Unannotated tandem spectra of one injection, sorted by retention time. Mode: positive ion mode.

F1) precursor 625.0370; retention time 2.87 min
393.972 / 3%
455.988 / 2%
475.994 / 3%
477.990 / 4%
540.006 / 11%
558.019 / 4%
622.029 / 100%
623.032 / 19%

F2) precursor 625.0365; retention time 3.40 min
393.972 / 2%
475.995 / 3%
477.990 / 4%
540.006 / 11%
558.015 / 4%
622.029 / 100%
623.032 / 18%

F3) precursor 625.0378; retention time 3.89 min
393.971 / 3%
455.990 / 2%
475.994 / 3%
477.990 / 5%
540.007 / 13%
558.018 / 4%
622.029 / 100%
623.031 / 17%

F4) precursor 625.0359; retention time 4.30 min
455.987 / 2%
475.995 / 2%
477.990 / 4%
540.006 / 11%
558.017 / 4%
622.029 / 100%
623.033 / 18%

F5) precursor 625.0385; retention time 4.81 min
393.971 / 2%
475.994 / 2%
477.990 / 4%
540.006 / 11%
558.017 / 4%
622.029 / 100%
623.032 / 17%

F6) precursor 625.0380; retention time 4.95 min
393.971 / 2%
455.988 / 2%
475.993 / 2%
477.990 / 4%
540.007 / 11%
558.017 / 4%
622.029 / 100%
623.032 / 18%

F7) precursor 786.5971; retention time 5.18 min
184.074 / 100%
185.080 / 13%
280.948 / 5%
786.600 / 13%

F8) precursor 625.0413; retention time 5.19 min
393.971 / 2%
455.989 / 2%
475.994 / 3%
477.990 / 4%
540.006 / 12%
558.017 / 4%
622.029 / 100%
623.031 / 17%

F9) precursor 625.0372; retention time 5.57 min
393.972 / 3%
455.988 / 2%
475.995 / 3%
477.990 / 4%
540.006 / 12%
558.017 / 4%
622.029 / 100%
623.032 / 18%

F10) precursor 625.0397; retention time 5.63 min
393.972 / 2%
455.987 / 2%
475.995 / 2%
477.989 / 4%
540.006 / 12%
558.019 / 4%
622.029 / 100%
623.031 / 18%

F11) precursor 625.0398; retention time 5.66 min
393.972 / 2%
475.995 / 2%
477.988 / 4%
540.006 / 11%
558.016 / 4%
622.029 / 100%
623.033 / 17%

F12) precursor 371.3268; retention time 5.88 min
211.205 / 7%
268.265 / 100%
269.271 / 14%

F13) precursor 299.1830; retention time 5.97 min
84.962 / 44%
106.087 / 77%
284.297 / 100%
285.310 / 30%
299.184 / 96%

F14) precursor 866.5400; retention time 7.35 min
146.982 / 13%
265.252 / 15%
504.341 / 13%
505.350 / 12%
603.537 / 10%
605.547 / 100%
606.550 / 40%
607.548 / 14%
625.515 / 27%
626.517 / 10%
749.512 / 18%
750.529 / 9%
808.580 / 47%
809.593 / 27%
810.599 / 9%
811.612 / 8%

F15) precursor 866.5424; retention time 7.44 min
146.982 / 22%
155.011 / 7%
265.251 / 7%
267.265 / 7%
339.287 / 6%
504.343 / 8%
506.338 / 5%
603.540 / 8%
604.542 / 7%
605.551 / 100%
606.556 / 35%
607.560 / 16%
625.519 / 21%
626.544 / 8%
749.514 / 13%
750.509 / 9%
808.583 / 57%
809.582 / 21%

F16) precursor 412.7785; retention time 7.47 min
86.096 / 14%
124.998 / 10%
163.015 / 31%
181.029 / 6%
184.075 / 6%
321.212 / 47%
322.214 / 11%
339.221 / 100%
340.226 / 15%
341.226 / 8%
357.233 / 27%
358.235 / 18%

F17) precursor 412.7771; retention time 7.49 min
86.098 / 16%
98.986 / 6%
124.999 / 12%
128.986 / 6%
163.016 / 29%
184.077 / 13%
321.209 / 65%
322.214 / 5%
325.199 / 8%
339.222 / 100%
340.224 / 21%
341.218 / 6%
357.229 / 33%

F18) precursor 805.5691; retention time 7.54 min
86.097 / 14%
97.103 / 4%
98.106 / 4%
146.982 / 100%
164.994 / 6%
184.075 / 10%
265.253 / 4%
467.254 / 6%
504.341 / 17%
505.329 / 6%
523.317 / 5%
603.529 / 29%
604.543 / 11%
605.533 / 4%
625.519 / 71%
626.523 / 22%
749.511 / 85%
750.516 / 23%

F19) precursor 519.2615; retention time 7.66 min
251.047 / 5%
307.110 / 13%
363.172 / 16%
364.174 / 8%
517.370 / 4%
519.262 / 100%

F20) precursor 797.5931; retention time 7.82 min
146.981 / 14%
184.074 / 100%
195.003 / 6%
196.074 / 60%
337.105 / 5%
504.342 / 8%
599.523 / 6%
603.533 / 9%
625.515 / 11%
626.518 / 7%
749.516 / 7%
751.608 / 5%
783.572 / 7%
786.602 / 17%

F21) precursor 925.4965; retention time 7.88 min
146.981 / 4%
325.006 / 3%
504.344 / 2%
505.341 / 2%
603.542 / 2%
625.517 / 5%
626.524 / 2%
749.509 / 7%
750.518 / 5%
808.583 / 22%
809.586 / 7%
921.926 / 3%
922.010 / 100%
923.017 / 27%

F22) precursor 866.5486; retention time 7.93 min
95.086 / 6%
146.982 / 31%
265.252 / 5%
341.301 / 6%
504.352 / 8%
603.544 / 11%
605.550 / 100%
606.555 / 52%
607.555 / 11%
625.517 / 29%
626.526 / 6%
749.511 / 25%
750.511 / 15%
808.582 / 71%
809.588 / 53%
810.588 / 10%
810.657 / 5%
866.539 / 11%

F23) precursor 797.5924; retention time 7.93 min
146.982 / 15%
184.074 / 100%
185.080 / 5%
196.075 / 67%
577.515 / 6%
603.530 / 7%
625.517 / 14%
626.521 / 9%
723.472 / 5%
749.509 / 17%
750.528 / 6%
782.562 / 5%
783.567 / 7%
786.605 / 19%
787.610 / 12%
788.607 / 6%

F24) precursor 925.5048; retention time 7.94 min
146.979 / 3%
325.001 / 4%
504.346 / 3%
625.509 / 3%
626.522 / 2%
749.509 / 8%
750.516 / 3%
808.584 / 20%
809.580 / 6%
810.609 / 3%
922.008 / 100%
923.011 / 26%

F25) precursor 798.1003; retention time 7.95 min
98.099 / 6%
146.984 / 9%
184.039 / 5%
184.074 / 100%
185.077 / 7%
186.078 / 5%
196.073 / 51%
197.076 / 6%
504.344 / 6%
603.533 / 8%
625.516 / 6%
626.515 / 10%
723.497 / 5%
749.510 / 7%
750.526 / 6%
786.578 / 11%
787.593 / 6%

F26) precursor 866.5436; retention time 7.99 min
86.095 / 6%
146.983 / 25%
265.248 / 7%
341.307 / 6%
504.343 / 8%
603.539 / 12%
604.536 / 6%
605.551 / 100%
606.556 / 48%
607.557 / 12%
625.514 / 21%
626.521 / 10%
749.516 / 25%
750.515 / 14%
808.584 / 74%
809.589 / 43%
810.590 / 8%
866.544 / 17%

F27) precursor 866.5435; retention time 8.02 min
86.097 / 3%
146.982 / 20%
262.049 / 5%
265.255 / 5%
504.334 / 3%
603.540 / 15%
604.537 / 4%
605.549 / 100%
606.555 / 31%
607.564 / 8%
625.516 / 22%
626.526 / 10%
749.510 / 21%
750.505 / 7%
808.582 / 49%
809.585 / 23%
810.591 / 8%
866.548 / 9%

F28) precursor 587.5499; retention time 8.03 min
504.343 / 10%
558.025 / 5%
587.549 / 100%

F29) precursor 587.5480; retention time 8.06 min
184.074 / 6%
587.547 / 100%

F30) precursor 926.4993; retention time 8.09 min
140.071 / 6%
146.982 / 18%
263.236 / 6%
325.001 / 23%
604.537 / 5%
625.512 / 13%
626.531 / 10%
749.510 / 26%
750.504 / 14%
750.573 / 7%
782.571 / 7%
808.587 / 100%
809.581 / 50%
810.587 / 13%
922.006 / 11%
923.011 / 83%
923.727 / 6%
924.005 / 14%

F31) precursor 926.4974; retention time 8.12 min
146.983 / 30%
325.003 / 9%
504.346 / 8%
587.547 / 5%
603.531 / 5%
604.547 / 6%
605.533 / 6%
625.525 / 28%
749.504 / 26%
750.510 / 11%
782.564 / 5%
808.582 / 100%
809.590 / 51%
810.586 / 6%
922.004 / 14%
923.015 / 85%
923.761 / 6%
924.004 / 9%

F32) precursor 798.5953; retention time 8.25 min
86.097 / 3%
146.982 / 16%
184.073 / 100%
185.080 / 2%
196.074 / 36%
197.078 / 3%
504.349 / 6%
603.529 / 7%
604.532 / 5%
625.515 / 13%
626.521 / 3%
738.579 / 2%
749.510 / 10%
750.503 / 4%
751.522 / 3%
782.566 / 4%
786.603 / 13%
787.594 / 5%

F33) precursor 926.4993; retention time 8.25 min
146.982 / 33%
324.998 / 10%
504.349 / 14%
603.538 / 7%
604.544 / 8%
625.515 / 30%
749.506 / 39%
750.515 / 20%
808.489 / 7%
808.583 / 100%
809.589 / 56%
810.593 / 14%
922.026 / 13%
922.769 / 9%
923.012 / 92%
923.785 / 11%
924.007 / 11%
924.758 / 7%

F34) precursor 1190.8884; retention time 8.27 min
146.983 / 19%
184.073 / 78%
185.078 / 6%
504.356 / 5%
604.530 / 7%
625.518 / 11%
723.492 / 8%
749.511 / 22%
782.560 / 13%
783.570 / 13%
786.594 / 27%
787.601 / 7%
788.617 / 6%
808.578 / 100%
809.589 / 41%
810.594 / 19%
866.557 / 7%

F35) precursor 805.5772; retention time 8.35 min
86.097 / 9%
146.982 / 100%
184.074 / 12%
247.246 / 4%
265.253 / 8%
467.252 / 6%
504.344 / 6%
526.328 / 5%
603.534 / 34%
604.542 / 11%
625.517 / 97%
626.520 / 35%
626.588 / 5%
627.523 / 4%
749.509 / 85%
750.510 / 26%
751.519 / 5%
751.574 / 4%

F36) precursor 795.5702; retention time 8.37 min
86.097 / 10%
146.983 / 23%
184.072 / 100%
185.077 / 7%
196.074 / 58%
197.075 / 4%
504.342 / 10%
577.513 / 4%
603.535 / 15%
604.535 / 4%
625.511 / 9%
626.523 / 6%
749.506 / 13%
750.533 / 5%
782.569 / 10%
786.590 / 13%
787.607 / 5%

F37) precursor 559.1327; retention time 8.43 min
223.064 / 5%
224.068 / 2%
225.063 / 5%
226.049 / 2%
281.053 / 2%
283.052 / 2%
287.007 / 3%
299.061 / 4%
300.069 / 3%
301.065 / 5%
355.074 / 5%
356.073 / 3%
357.068 / 7%
358.067 / 3%
559.132 / 100%

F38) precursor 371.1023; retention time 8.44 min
73.047 / 52%
149.045 / 17%
151.023 / 8%
167.057 / 8%
265.020 / 10%
267.000 / 60%
268.000 / 13%
268.983 / 37%
269.979 / 16%
281.049 / 18%
283.036 / 21%
285.010 / 100%
286.008 / 24%
287.009 / 15%
299.059 / 34%
300.064 / 16%
303.024 / 9%
355.070 / 10%

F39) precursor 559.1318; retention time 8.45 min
207.033 / 3%
223.066 / 4%
224.063 / 2%
225.056 / 6%
226.040 / 2%
227.038 / 4%
268.997 / 2%
283.044 / 2%
287.008 / 5%
299.065 / 3%
300.064 / 2%
301.061 / 7%
355.066 / 4%
356.067 / 3%
357.067 / 9%
358.069 / 4%
359.068 / 2%
559.131 / 100%

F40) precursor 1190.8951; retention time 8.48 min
146.985 / 20%
184.074 / 91%
185.076 / 10%
504.343 / 7%
603.536 / 9%
625.516 / 19%
723.479 / 6%
724.499 / 6%
749.510 / 42%
750.517 / 8%
782.564 / 29%
783.575 / 15%
786.601 / 30%
787.608 / 20%
808.584 / 100%
809.486 / 6%
809.589 / 61%
810.604 / 14%

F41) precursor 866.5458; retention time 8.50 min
86.098 / 5%
146.981 / 33%
265.253 / 6%
267.267 / 5%
341.307 / 6%
603.533 / 16%
604.540 / 9%
605.551 / 100%
606.553 / 50%
607.570 / 6%
625.518 / 27%
626.528 / 12%
749.502 / 28%
750.510 / 16%
808.584 / 76%
809.583 / 41%
810.583 / 7%
866.539 / 14%

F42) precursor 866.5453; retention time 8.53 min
86.097 / 5%
146.983 / 26%
265.257 / 4%
339.293 / 4%
505.345 / 3%
603.539 / 15%
604.538 / 11%
605.552 / 100%
606.557 / 36%
607.566 / 8%
625.515 / 34%
626.516 / 12%
749.512 / 32%
750.513 / 14%
808.582 / 83%
809.586 / 51%
810.593 / 12%
866.542 / 12%

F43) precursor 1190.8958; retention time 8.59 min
146.982 / 23%
184.073 / 81%
185.074 / 9%
605.545 / 6%
625.508 / 9%
626.537 / 12%
723.505 / 8%
749.501 / 25%
750.506 / 15%
751.522 / 6%
782.576 / 14%
783.572 / 6%
786.604 / 35%
787.617 / 15%
788.612 / 5%
808.584 / 100%
809.585 / 67%
810.587 / 11%

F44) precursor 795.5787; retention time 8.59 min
86.095 / 5%
146.982 / 28%
184.074 / 100%
185.076 / 4%
196.073 / 47%
504.336 / 4%
577.529 / 4%
599.502 / 5%
603.532 / 9%
625.524 / 10%
626.517 / 6%
627.583 / 4%
723.504 / 5%
738.589 / 5%
749.507 / 11%
750.536 / 4%
782.567 / 9%
786.590 / 7%

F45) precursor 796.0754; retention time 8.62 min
146.983 / 22%
184.074 / 100%
196.074 / 62%
197.078 / 8%
504.353 / 4%
599.501 / 5%
603.536 / 8%
604.525 / 5%
625.519 / 15%
626.521 / 7%
723.468 / 3%
749.510 / 12%
782.564 / 5%
783.578 / 6%
786.600 / 8%
787.602 / 6%
788.603 / 4%

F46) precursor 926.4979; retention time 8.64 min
86.097 / 7%
146.981 / 13%
184.074 / 6%
325.002 / 24%
504.345 / 10%
603.531 / 8%
605.549 / 7%
625.522 / 24%
626.522 / 7%
749.511 / 26%
750.520 / 10%
808.587 / 100%
809.580 / 49%
922.013 / 15%
923.014 / 81%
923.764 / 21%
924.027 / 10%
924.768 / 9%

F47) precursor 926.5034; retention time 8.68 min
86.098 / 7%
146.982 / 29%
184.072 / 7%
325.003 / 26%
504.343 / 7%
603.528 / 11%
625.518 / 21%
626.531 / 9%
749.512 / 36%
750.507 / 10%
751.517 / 9%
808.580 / 100%
809.592 / 48%
810.587 / 15%
922.009 / 9%
923.008 / 77%
923.770 / 22%
924.018 / 11%

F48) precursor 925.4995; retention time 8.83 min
146.983 / 8%
184.075 / 4%
281.014 / 4%
325.000 / 9%
603.537 / 3%
625.519 / 9%
626.520 / 6%
749.512 / 10%
750.516 / 3%
782.568 / 5%
789.976 / 3%
808.587 / 31%
809.583 / 13%
921.749 / 5%
922.009 / 100%
922.761 / 5%
923.012 / 34%
923.753 / 8%

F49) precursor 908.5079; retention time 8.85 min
104.111 / 3%
146.985 / 3%
184.075 / 7%
286.991 / 9%
303.981 / 5%
304.994 / 3%
305.928 / 5%
305.981 / 100%
306.983 / 22%
307.980 / 8%
604.541 / 4%
625.525 / 3%
626.525 / 3%
749.520 / 4%
782.581 / 3%
808.579 / 8%
809.584 / 7%
908.507 / 48%

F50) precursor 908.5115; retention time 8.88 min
104.108 / 3%
146.982 / 5%
184.076 / 3%
286.989 / 8%
303.985 / 8%
305.981 / 100%
306.985 / 15%
307.984 / 6%
603.530 / 2%
604.531 / 4%
749.501 / 4%
808.586 / 9%
809.582 / 4%
810.593 / 2%
905.745 / 3%
906.525 / 3%
906.745 / 2%
908.507 / 35%

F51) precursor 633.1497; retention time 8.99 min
223.065 / 4%
224.066 / 3%
225.045 / 2%
226.048 / 2%
267.001 / 2%
268.994 / 2%
281.049 / 2%
283.049 / 2%
285.010 / 2%
299.067 / 3%
300.062 / 3%
301.058 / 3%
355.072 / 6%
356.071 / 8%
357.069 / 11%
358.070 / 2%
374.104 / 2%
633.151 / 100%

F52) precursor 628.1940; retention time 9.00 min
207.031 / 8%
223.063 / 41%
224.064 / 9%
225.046 / 21%
267.000 / 17%
281.050 / 19%
285.011 / 27%
297.084 / 7%
299.062 / 35%
300.067 / 10%
341.020 / 11%
355.070 / 100%
356.070 / 31%
357.067 / 17%
359.034 / 14%
371.101 / 24%
372.102 / 7%
429.090 / 9%

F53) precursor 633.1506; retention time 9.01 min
73.047 / 3%
223.064 / 6%
224.065 / 4%
225.059 / 4%
226.043 / 3%
266.997 / 3%
285.009 / 5%
286.013 / 3%
287.010 / 3%
299.062 / 3%
301.064 / 4%
355.069 / 6%
356.070 / 7%
357.069 / 10%
358.066 / 3%
361.032 / 3%
373.099 / 3%
633.150 / 100%

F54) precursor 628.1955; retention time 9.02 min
167.058 / 8%
223.063 / 50%
224.066 / 17%
225.044 / 27%
267.001 / 17%
281.053 / 18%
285.011 / 32%
286.010 / 9%
297.086 / 10%
299.062 / 51%
300.063 / 15%
341.021 / 14%
355.070 / 100%
356.071 / 34%
357.068 / 25%
359.033 / 20%
371.101 / 26%
372.104 / 9%

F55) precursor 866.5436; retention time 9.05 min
95.085 / 7%
146.983 / 23%
262.051 / 8%
265.244 / 6%
267.273 / 6%
603.532 / 21%
605.552 / 100%
606.554 / 39%
607.554 / 13%
625.519 / 28%
626.520 / 9%
749.511 / 22%
750.503 / 16%
808.579 / 84%
809.582 / 38%
809.661 / 7%
810.590 / 6%
866.545 / 12%

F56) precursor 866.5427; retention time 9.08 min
146.982 / 33%
262.049 / 9%
265.253 / 12%
341.307 / 7%
577.525 / 7%
603.529 / 31%
604.532 / 12%
605.549 / 100%
606.555 / 51%
607.562 / 10%
625.516 / 22%
626.522 / 10%
749.508 / 33%
750.516 / 16%
808.582 / 85%
809.589 / 38%
810.579 / 7%
866.545 / 15%

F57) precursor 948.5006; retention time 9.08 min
146.983 / 24%
184.073 / 27%
263.233 / 8%
325.001 / 7%
577.523 / 9%
603.536 / 8%
625.518 / 17%
671.465 / 6%
689.664 / 6%
749.504 / 25%
750.515 / 13%
751.509 / 8%
782.577 / 9%
786.603 / 7%
808.585 / 100%
809.585 / 59%
810.592 / 21%
948.495 / 8%

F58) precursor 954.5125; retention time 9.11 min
184.074 / 100%
305.982 / 9%
575.505 / 5%
577.526 / 9%
671.454 / 7%
723.491 / 6%
749.510 / 6%
750.518 / 6%
782.569 / 10%
783.547 / 6%
786.604 / 28%
787.605 / 11%
808.587 / 26%
809.586 / 18%
810.591 / 11%
811.598 / 5%
893.715 / 7%
908.511 / 6%

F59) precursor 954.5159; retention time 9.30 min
146.984 / 12%
184.074 / 100%
265.251 / 7%
305.984 / 17%
306.982 / 5%
575.503 / 5%
625.534 / 7%
671.457 / 8%
782.567 / 6%
783.570 / 6%
786.601 / 33%
787.601 / 17%
788.614 / 5%
808.580 / 16%
809.581 / 9%
810.595 / 6%
899.711 / 7%
908.499 / 7%

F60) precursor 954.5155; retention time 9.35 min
149.131 / 4%
184.074 / 100%
305.982 / 12%
603.531 / 7%
625.518 / 9%
697.464 / 4%
749.497 / 4%
750.514 / 5%
786.608 / 24%
787.615 / 18%
788.604 / 8%
808.589 / 13%
809.584 / 8%
810.600 / 5%
908.498 / 7%
909.521 / 8%
910.527 / 5%
952.761 / 4%

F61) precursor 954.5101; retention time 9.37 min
86.097 / 4%
184.074 / 100%
185.078 / 4%
305.981 / 13%
577.529 / 8%
626.535 / 4%
671.455 / 5%
723.487 / 4%
782.564 / 6%
783.572 / 12%
786.597 / 30%
787.595 / 10%
788.613 / 6%
808.574 / 18%
809.582 / 11%
894.711 / 4%
910.491 / 6%
952.768 / 6%

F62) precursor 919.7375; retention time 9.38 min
146.980 / 7%
317.212 / 11%
599.506 / 9%
603.541 / 15%
677.976 / 9%
782.577 / 9%
808.585 / 22%
919.740 / 100%

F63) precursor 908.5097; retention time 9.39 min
104.106 / 5%
303.986 / 4%
305.981 / 100%
306.983 / 15%
307.984 / 4%
603.527 / 3%
906.507 / 2%
908.509 / 35%

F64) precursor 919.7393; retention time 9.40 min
261.215 / 8%
317.205 / 8%
597.480 / 10%
601.520 / 13%
602.514 / 9%
603.531 / 10%
641.510 / 9%
723.499 / 9%
782.558 / 24%
783.556 / 11%
790.003 / 15%
808.586 / 11%
809.585 / 12%
916.721 / 8%
919.741 / 100%

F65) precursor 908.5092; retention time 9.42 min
104.106 / 3%
246.907 / 2%
303.988 / 5%
305.980 / 100%
306.983 / 22%
307.982 / 6%
808.580 / 2%
906.533 / 2%
906.721 / 2%
908.508 / 39%

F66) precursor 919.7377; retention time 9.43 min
284.818 / 9%
317.213 / 21%
319.223 / 14%
577.518 / 8%
599.507 / 8%
601.523 / 12%
602.521 / 12%
603.536 / 12%
617.514 / 8%
637.478 / 13%
639.487 / 7%
641.502 / 8%
723.491 / 8%
782.567 / 20%
783.573 / 14%
881.751 / 8%
919.735 / 100%

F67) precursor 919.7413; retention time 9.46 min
305.980 / 10%
317.212 / 11%
319.228 / 10%
577.516 / 9%
599.502 / 8%
601.531 / 7%
603.537 / 9%
637.487 / 11%
638.493 / 10%
639.520 / 8%
789.973 / 9%
808.575 / 7%
916.729 / 7%
919.736 / 100%

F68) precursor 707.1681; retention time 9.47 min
149.044 / 4%
223.067 / 7%
224.066 / 4%
225.054 / 4%
281.053 / 5%
285.014 / 4%
287.008 / 5%
301.062 / 6%
355.073 / 8%
356.070 / 8%
357.069 / 7%
358.069 / 9%
359.026 / 4%
361.020 / 6%
371.102 / 3%
373.103 / 4%
431.093 / 5%
707.170 / 100%

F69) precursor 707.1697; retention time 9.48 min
223.063 / 5%
224.065 / 3%
225.055 / 4%
283.049 / 3%
287.008 / 3%
299.065 / 5%
300.065 / 3%
355.072 / 8%
356.071 / 7%
357.068 / 9%
358.065 / 4%
359.027 / 4%
361.029 / 5%
371.101 / 3%
373.098 / 4%
430.093 / 3%
431.090 / 3%
707.169 / 100%

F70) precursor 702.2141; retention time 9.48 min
149.045 / 12%
223.065 / 39%
225.043 / 13%
281.051 / 18%
285.011 / 18%
297.081 / 11%
299.062 / 29%
300.063 / 8%
341.016 / 13%
355.071 / 100%
356.070 / 26%
357.068 / 22%
359.029 / 32%
360.032 / 14%
371.102 / 24%
372.104 / 11%
429.089 / 26%
430.088 / 10%

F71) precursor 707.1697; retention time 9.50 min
223.064 / 7%
224.066 / 3%
225.063 / 3%
281.052 / 3%
285.011 / 4%
299.062 / 4%
300.063 / 4%
301.062 / 3%
355.069 / 8%
356.073 / 6%
357.069 / 8%
358.068 / 3%
359.031 / 4%
360.031 / 3%
361.025 / 3%
373.099 / 2%
431.088 / 3%
707.169 / 100%

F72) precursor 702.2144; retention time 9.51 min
149.045 / 10%
223.064 / 38%
224.064 / 9%
225.043 / 17%
267.000 / 14%
281.051 / 24%
285.010 / 29%
299.063 / 48%
300.064 / 15%
341.019 / 27%
342.018 / 10%
355.071 / 100%
356.069 / 45%
357.069 / 21%
359.029 / 40%
360.031 / 10%
371.102 / 27%
429.090 / 31%

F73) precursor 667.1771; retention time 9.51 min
73.047 / 15%
149.045 / 26%
167.056 / 17%
221.084 / 20%
225.043 / 27%
239.095 / 19%
285.009 / 30%
299.059 / 15%
311.294 / 14%
341.018 / 67%
342.017 / 15%
343.017 / 14%
355.071 / 37%
359.030 / 100%
360.029 / 24%
361.024 / 20%
429.086 / 21%
430.088 / 21%

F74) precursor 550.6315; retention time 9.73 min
280.268 / 2%
282.279 / 1%
296.259 / 2%
298.351 / 3%
299.306 / 2%
494.008 / 1%
547.385 / 1%
547.477 / 2%
550.629 / 100%

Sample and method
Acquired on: maXis
Preparation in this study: C18 reversed-phase UHPLC, Bruker maXis Impact QTOF, positive polarity LC-MS/MS; SEED and FoodOmics gradients.
Dose: 0.05 mg/mL
Run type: standard
Material: glyphosate
Title: glyphosate commercial standard
Accession: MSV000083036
